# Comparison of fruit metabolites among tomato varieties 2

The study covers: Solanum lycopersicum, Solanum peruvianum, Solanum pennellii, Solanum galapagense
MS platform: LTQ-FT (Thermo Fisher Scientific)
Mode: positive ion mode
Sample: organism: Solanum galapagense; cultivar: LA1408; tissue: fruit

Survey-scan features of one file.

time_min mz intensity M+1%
39.67 952.596 2.5e4 -
39.67 553.426 1.7e4 -
39.67 470.358 1.5e4 -
39.67 818.917 1.3e4 -
39.67 761.581 1.3e4 -
39.67 1101.661 7.6e3 -
39.72 1042.541 1.1e4 -
39.72 541.617 1.0e4 -
39.75 756.573 1.9e4 -
39.75 522.284 1.6e4 -
39.77 607.266 1.6e4 -
39.77 1103.705 1.5e4 -
39.77 758.507 9.3e3 -
39.77 143.118 8.7e3 -
39.77 235.176 6.9e3 -
39.80 917.622 3.0e4 -
39.80 382.030 1.7e4 -
39.80 338.342 1.5e4 -
39.80 810.384 1.3e4 102
39.83 266.233 3.8e4 -
39.83 253.086 1.4e4 -
39.83 540.621 1.2e4 -
39.83 611.277 8.4e3 -
39.83 1102.663 6.6e3 -
39.83 610.213 5.5e3 -
39.86 759.557 3.4e4 -
39.86 540.603 1.4e4 -
39.86 917.597 6.2e3 -
39.89 309.998 2.1e4 -
39.89 785.592 1.3e4 -
39.89 1139.611 8.8e3 -
39.91 726.361 1.1e4 -
39.91 609.240 9.2e3 -
39.91 810.451 6.8e3 -
39.91 376.050 6.6e3 -
39.94 907.583 2.5e4 -
39.97 266.233 3.4e4 -
39.97 249.206 3.0e4 -
39.97 778.522 9.6e3 -
39.97 454.271 7.6e3 -
40.00 236.184 7.6e4 -
40.00 764.512 5.9e4 37
40.00 758.587 3.2e4 -
40.02 311.219 7.1e4 -
40.02 352.249 2.6e4 -
40.02 919.499 2.2e4 69
40.02 308.001 2.1e4 -
40.02 965.530 1.4e4 -
40.05 338.342 1.9e4 -
40.05 1068.789 1.3e4 -
40.08 377.042 8.7e4 -
40.08 378.021 7.5e3 -
40.10 935.653 1.2e4 -
40.17 540.604 1.7e4 -
40.17 143.118 7.0e3 -
40.20 918.626 1.9e4 -
40.20 461.400 1.5e4 -
40.20 478.427 1.3e4 -
40.20 339.345 6.5e3 -
40.23 379.039 7.9e4 9
40.23 758.553 6.4e4 -
40.23 755.570 3.7e4 -
40.23 266.233 3.4e4 -
40.23 539.621 1.4e4 -
40.23 271.188 1.2e4 -
40.23 359.749 1.2e4 -
40.23 198.185 1.0e4 -
40.23 780.539 9.3e3 -
40.23 236.187 6.4e3 -
40.27 810.436 1.4e4 43
40.27 811.402 1.1e4 -
40.27 810.884 1.0e4 -
40.27 778.523 7.6e3 -
40.27 746.498 6.2e3 -
40.30 833.521 1.7e4 -
40.30 811.607 9.5e3 -
40.36 480.310 7.0e4 23
40.36 759.591 1.5e4 -
40.36 480.303 1.3e4 -
40.36 810.938 1.1e4 54
40.39 142.098 1.8e4 -
40.39 810.340 6.2e3 -
40.39 541.291 5.1e3 -
40.42 309.998 2.0e4 -
40.42 810.383 1.7e4 -
40.42 760.560 8.1e3 -
40.42 236.178 7.3e3 -
40.42 610.213 6.7e3 -
40.45 377.047 7.0e3 -
40.49 470.358 1.4e4 -
40.52 934.649 1.9e4 -
40.52 273.076 1.6e4 -
40.52 541.616 1.1e4 -
40.52 378.019 6.3e3 -
40.55 593.515 2.0e4 -
40.55 761.582 1.0e4 -
40.58 311.995 8.6e3 -
40.61 539.631 1.3e4 -
40.61 381.031 6.1e3 -
40.61 917.598 5.0e3 -
40.64 611.277 5.4e3 -
40.71 780.538 8.1e3 -
40.74 236.184 8.2e4 -
40.74 773.592 1.7e4 -
40.74 811.402 1.4e4 -
40.74 469.348 1.2e4 -
40.74 269.809 1.2e4 -
40.74 834.523 9.6e3 -
40.74 755.552 5.3e3 -
40.77 758.553 5.7e4 -
40.77 540.604 1.6e4 108
40.77 784.568 9.5e3 -
40.77 1139.614 9.4e3 -
40.80 381.036 2.9e4 -
40.80 142.098 1.8e4 -
40.80 818.916 1.4e4 -
40.80 198.185 7.9e3 -
40.80 379.030 6.5e3 -
40.86 377.042 8.6e4 -
40.86 539.611 1.2e4 -
40.86 359.748 1.2e4 -
40.86 379.047 5.9e3 -
40.90 517.338 7.8e4 29
40.90 499.328 3.0e4 -
40.90 534.365 2.3e4 -
40.90 382.030 2.0e4 -
40.90 142.098 1.4e4 -
40.90 517.330 1.3e4 -
40.93 338.342 9.3e4 -
40.96 378.040 4.4e4 -
40.96 369.264 2.4e4 -
40.96 761.581 1.1e4 -
40.99 266.233 3.0e4 -
40.99 812.421 1.0e4 -
41.02 339.346 2.3e4 -
41.05 379.040 7.7e4 -
41.05 812.546 8.9e3 -
41.11 328.249 8.7e4 -
41.11 541.282 3.7e4 -
41.11 349.178 1.7e4 -
41.11 919.473 1.7e4 -
41.11 328.245 1.2e4 -
41.11 810.450 7.9e3 -
41.11 609.311 7.7e3 -
41.11 143.118 6.8e3 -
41.11 249.202 5.3e3 -
41.14 1101.698 5.5e4 -
41.14 759.557 2.9e4 -
41.14 333.204 2.4e4 -
41.14 1068.785 1.5e4 -
41.14 480.303 1.4e4 -
41.14 1141.660 1.3e4 -
41.14 1139.616 8.7e3 -
41.14 311.226 6.6e3 -
41.17 810.398 2.7e4 -
41.17 249.206 2.7e4 -
41.17 382.030 1.6e4 -
41.17 235.155 7.0e3 -
41.21 311.223 8.9e4 -
41.21 480.310 6.9e4 27
41.21 308.001 2.2e4 -
41.21 1101.660 9.4e3 -
41.24 142.098 1.3e4 -
41.24 545.945 9.3e3 -
41.24 1123.719 7.2e3 -
41.24 378.020 6.9e3 -
41.27 541.282 3.0e4 -
41.27 779.546 8.2e3 -
41.27 379.030 7.3e3 -
41.29 293.210 2.2e4 -
41.29 338.339 2.1e4 -
41.29 540.604 1.6e4 -
41.29 760.561 7.6e3 -
41.36 610.305 5.9e3 -
41.41 379.039 9.0e4 -
41.41 236.184 8.8e4 -
41.41 901.486 2.3e4 -
41.41 810.885 1.3e4 -
41.41 810.937 1.2e4 -
41.41 345.282 9.3e3 -
41.44 309.998 2.0e4 -
41.44 293.214 1.4e4 -
41.44 697.483 8.6e3 -
41.50 740.525 6.8e3 -
41.53 496.341 1.3e4 -
41.53 540.956 7.9e3 -
41.56 308.001 2.2e4 -
41.56 470.358 1.4e4 -
41.56 380.042 9.8e3 -
41.56 609.311 7.7e3 -
41.56 1118.687 5.9e3 -
41.56 375.908 4.5e3 -
41.59 758.553 5.8e4 -
41.59 758.587 3.2e4 49
41.59 1120.733 1.2e4 -
41.59 811.382 6.0e3 -
41.62 609.240 7.6e3 -
41.69 142.098 1.5e4 -
41.69 609.469 4.8e3 -
41.72 235.175 7.1e3 -
